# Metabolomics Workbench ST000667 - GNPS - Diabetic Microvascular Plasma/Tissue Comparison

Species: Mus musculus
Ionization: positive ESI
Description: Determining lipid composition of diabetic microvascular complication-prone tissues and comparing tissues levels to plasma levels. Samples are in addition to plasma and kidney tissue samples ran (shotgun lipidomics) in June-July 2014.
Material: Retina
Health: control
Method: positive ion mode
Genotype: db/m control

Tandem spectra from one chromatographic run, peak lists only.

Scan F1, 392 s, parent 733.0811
strong (>30%): 184.0735
medium (5-30%): 185.0765
weak (<5%): 124.9997 714.5980

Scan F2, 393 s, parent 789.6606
strong (>30%): 731.6007
medium (5-30%): 184.0733 604.5367 730.4788
weak (<5%): 648.4967 746.4834

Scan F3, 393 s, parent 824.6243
strong (>30%): 766.5712 824.6130
medium (5-30%): 184.0727
weak (<5%): 639.5616 735.5764

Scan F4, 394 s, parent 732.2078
strong (>30%): 184.0732
weak (<5%): 125.0005 713.5983

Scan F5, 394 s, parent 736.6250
strong (>30%): 184.0729 185.0761
medium (5-30%): 186.0775 734.2056
weak (<5%): 124.9997

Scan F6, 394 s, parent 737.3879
strong (>30%): 184.0724 185.0753
medium (5-30%): 186.0770
weak (<5%): 86.0967 124.9994 734.5554

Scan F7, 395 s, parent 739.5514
strong (>30%): 184.0714 185.0752 186.0779
medium (5-30%): 187.0823 188.0853 624.4907 735.5356 735.5778

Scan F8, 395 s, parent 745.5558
strong (>30%): 734.5666
medium (5-30%): 184.0725 573.4853 697.4730
weak (<5%): 478.3294 551.5013 604.5316 735.5715 736.5697 737.5775

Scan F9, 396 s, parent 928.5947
strong (>30%): 734.5667
medium (5-30%): 184.0732 928.5953

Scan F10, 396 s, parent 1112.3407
strong (>30%): 734.5686 756.5513
medium (5-30%): 184.0708 697.4652 697.4855 1112.3401
weak (<5%): 573.4684

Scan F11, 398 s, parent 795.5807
strong (>30%): 579.5311
medium (5-30%): 184.0732 737.5720 761.5796 778.5555
weak (<5%): 185.0765 606.5523 654.5482 736.5701 760.5834 762.5932

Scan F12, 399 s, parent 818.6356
strong (>30%): 760.5800
medium (5-30%): 184.0729 818.6329
